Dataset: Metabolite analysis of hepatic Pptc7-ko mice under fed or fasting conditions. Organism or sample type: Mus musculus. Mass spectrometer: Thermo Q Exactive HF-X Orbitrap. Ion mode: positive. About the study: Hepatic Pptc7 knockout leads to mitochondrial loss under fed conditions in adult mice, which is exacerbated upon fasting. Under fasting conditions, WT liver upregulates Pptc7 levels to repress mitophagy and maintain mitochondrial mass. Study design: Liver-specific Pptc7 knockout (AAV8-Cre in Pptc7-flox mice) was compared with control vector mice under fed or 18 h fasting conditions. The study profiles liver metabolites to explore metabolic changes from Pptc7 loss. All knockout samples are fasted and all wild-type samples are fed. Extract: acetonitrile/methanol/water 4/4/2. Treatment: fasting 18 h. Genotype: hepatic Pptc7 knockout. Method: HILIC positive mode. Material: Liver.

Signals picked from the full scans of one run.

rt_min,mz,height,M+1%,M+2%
9.22,399.158,5.5e5,-,-
9.22,374.043,4.7e5,-,-
9.22,137.060,4.3e5,-,-
9.22,139.663,3.6e5,-,-
9.22,117.435,3.2e5,-,-
9.22,118.744,2.8e5,-,-
9.22,80.050,2.7e5,-,-
9.23,159.113,5.6e5,-,-
9.23,355.115,4.8e5,-,-
9.23,276.075,3.0e5,-,-
9.24,86.097,1.1e6,-,-
9.24,236.162,2.8e5,-,-
9.25,117.773,1.2e6,-,-
9.25,222.183,5.2e5,-,-
9.25,184.045,4.3e5,-,-
9.25,217.058,4.1e5,-,-
9.27,138.055,1.0e6,-,-
9.28,167.048,2.3e6,-,-
9.28,124.024,4.4e5,-,-
9.28,184.003,3.4e5,-,-
9.29,279.038,1.2e6,-,-
9.29,104.088,8.7e5,-,-
9.29,80.948,2.5e5,-,-
9.30,338.967,5.4e5,-,-
9.30,270.202,3.1e5,-,-
9.30,759.571,3.0e5,-,-
9.31,379.994,5.1e5,-,-
9.32,138.055,3.1e6,8,-
9.32,160.037,1.1e6,-,-
9.32,780.550,5.2e5,-,-
9.32,364.016,4.4e5,-,-
9.32,103.568,3.6e5,-,-
9.32,329.007,3.2e5,-,-
9.33,104.368,1.7e6,-,-
9.33,103.848,1.6e6,-,-
9.33,304.008,5.5e5,-,-
9.33,263.061,5.4e5,-,-
9.34,380.256,5.5e5,-,-
9.34,320.065,4.7e5,-,-
9.34,782.566,3.3e5,-,-
9.36,240.120,6.8e5,-,-
9.37,119.090,2.8e6,-,-
9.38,203.052,4.8e5,-,-
9.39,104.368,7.4e5,-,-
9.39,103.849,7.1e5,-,-
9.39,90.092,4.3e5,-,-
9.40,136.076,1.0e6,-,-
9.40,104.052,5.2e5,-,-
9.40,104.163,4.0e5,-,-
9.40,404.993,2.5e5,-,-
9.41,165.054,9.8e5,-,-
9.41,231.000,3.8e5,-,-
9.41,226.045,3.7e5,-,-
9.41,202.969,3.3e5,-,-
9.41,123.044,3.2e5,-,-
9.42,79.990,2.7e5,-,-
9.43,105.043,2.5e6,-,-
9.43,84.081,3.8e5,-,-
9.43,207.079,2.8e5,-,-
9.45,420.970,4.5e5,-,-
9.46,446.311,5.2e5,-,-
9.47,130.050,1.7e6,-,-
9.47,84.081,9.3e5,-,-
9.47,233.051,6.5e5,-,-
9.47,172.060,6.1e5,-,-
9.47,171.076,3.8e5,-,-
9.48,260.149,1.5e6,11,-
9.48,187.036,6.2e5,-,-
9.48,104.071,5.9e5,-,-
9.48,174.050,5.5e5,-,-
9.48,231.000,5.3e5,-,-
9.48,269.081,2.8e5,-,-
9.49,180.087,5.6e5,-,-
9.49,162.076,5.0e5,-,-
9.49,170.079,3.7e5,-,-
9.50,148.097,9.0e5,8,-
9.50,138.058,2.7e5,-,-
9.52,104.038,1.1e6,-,-
9.52,136.062,6.6e5,-,-
9.52,120.966,3.1e5,-,-
9.53,268.998,1.3e6,-,-
9.53,344.984,8.3e5,-,-
9.53,284.972,2.5e5,-,-
9.53,229.154,2.5e5,-,-
9.53,681.483,2.4e5,-,-
9.54,106.087,7.3e5,-,-
9.56,105.043,2.8e6,-,-
9.56,86.097,8.6e5,-,-
9.56,119.082,3.3e5,-,-
9.56,139.123,3.1e5,-,-
9.57,74.097,1.5e6,-,-
9.58,780.551,6.4e5,34,-
9.59,218.113,6.4e5,-,-
9.59,201.087,5.9e5,-,-
9.60,444.296,3.6e5,19,-
9.62,160.037,2.9e6,8,-
9.62,105.043,2.8e6,6,-
9.63,104.038,1.2e6,-,-
9.63,104.176,9.6e5,-,-
9.63,240.095,7.5e5,7,-
9.63,688.156,6.3e5,25,-
9.63,148.993,4.2e5,-,-
9.63,201.196,3.9e5,-,-
9.63,665.460,3.2e5,-,-
9.63,104.178,2.7e5,-,-
9.63,351.001,2.4e5,-,-
9.64,128.954,4.5e5,-,-
9.65,116.071,2.6e5,-,-
9.67,374.254,3.7e5,13,29
9.68,105.043,2.9e6,-,-
9.69,225.207,9.2e5,-,-
9.69,164.128,3.2e5,-,-
9.69,437.193,2.5e5,-,-
9.70,455.126,3.3e5,14,-
9.70,220.069,2.7e5,-,-
9.71,174.124,3.1e6,9,-
9.71,163.048,6.5e5,8,-
9.72,148.034,1.0e6,-,-
9.72,158.129,9.7e5,11,-
9.72,95.061,9.1e5,5,-
9.72,136.087,3.1e5,-,-
9.72,270.112,2.4e5,-,-
9.73,105.074,2.3e6,10,-
9.74,378.133,8.0e5,14,-
9.74,701.410,2.5e5,37,-
9.76,277.047,3.9e5,-,-
9.78,160.034,2.0e6,-,-
9.78,157.097,1.3e6,9,-
9.78,778.517,1.0e6,53,9
9.78,685.435,9.0e5,49,13
9.78,255.065,6.4e5,10,-
9.78,214.039,3.7e5,-,-
9.78,138.052,2.4e5,-,-
9.79,205.025,2.9e6,-,-
9.79,418.280,1.0e6,22,-
9.79,227.007,6.6e5,-,-
9.79,228.086,3.7e5,-,-
9.79,298.107,3.0e5,-,-
9.80,179.118,3.5e5,13,-
9.81,212.095,1.6e6,-,-
9.81,181.008,4.7e5,-,-
9.81,116.152,3.0e5,-,-
9.82,372.238,1.9e6,21,-
9.82,721.507,1.9e6,47,-
9.82,234.077,7.0e5,7,-
9.82,473.265,4.8e5,30,-
9.82,132.066,3.4e5,-,-
9.82,288.253,2.8e5,-,-
9.83,155.043,6.9e5,-,-
9.83,766.516,3.0e5,58,-
9.83,80.050,2.4e5,-,-
9.84,143.082,3.1e6,6,-
9.84,173.092,4.4e5,11,-
9.84,145.097,4.3e5,-,-
9.85,123.055,1.8e6,6,-
9.85,298.165,2.5e5,-,-
9.88,978.320,1.6e6,42,13
9.88,130.159,3.7e5,-,-
9.88,111.092,3.4e5,-,-
9.88,221.003,2.5e5,-,-
9.89,176.164,1.9e6,11,-
9.89,190.026,1.5e6,-,-
9.89,976.305,1.5e6,39,-
9.89,416.264,9.8e5,28,-
9.89,320.207,8.1e5,20,-
9.89,274.274,7.0e5,-,-
9.89,230.248,5.0e5,18,-
9.89,370.222,4.8e5,23,-
9.89,241.155,3.7e5,-,-
9.89,708.512,3.4e5,61,-
9.89,288.289,3.3e5,-,-
9.89,460.269,2.6e5,-,-
9.89,244.263,2.6e5,-,-
9.89,998.287,2.5e5,-,-
9.89,254.080,2.5e5,-,-
9.90,144.982,9.5e5,4,44
9.90,153.033,7.3e5,-,-
9.90,261.144,6.9e5,-,-
9.90,116.107,4.8e5,-,-
9.90,366.191,2.5e5,19,-
9.91,111.056,7.6e5,-,-
9.91,974.289,4.6e5,50,-
9.91,104.176,2.6e5,-,-
9.92,950.289,6.3e5,40,18
9.92,90.092,3.9e5,-,-
9.92,69.045,3.2e5,-,-
9.92,113.108,2.8e5,-,-
9.95,186.112,1.2e6,8,-
9.95,360.238,4.3e5,21,-
9.95,948.273,3.8e5,47,-
9.95,768.532,3.2e5,-,-
9.96,247.058,6.6e5,-,-
9.96,101.071,4.5e5,-,-
9.97,359.103,1.6e6,15,-
9.97,157.097,8.0e5,9,-
9.97,381.085,6.1e5,-,-
9.98,132.077,3.2e6,4,-
9.98,588.110,2.3e6,21,4
9.98,808.146,1.8e6,36,7
9.98,241.029,1.1e6,8,-
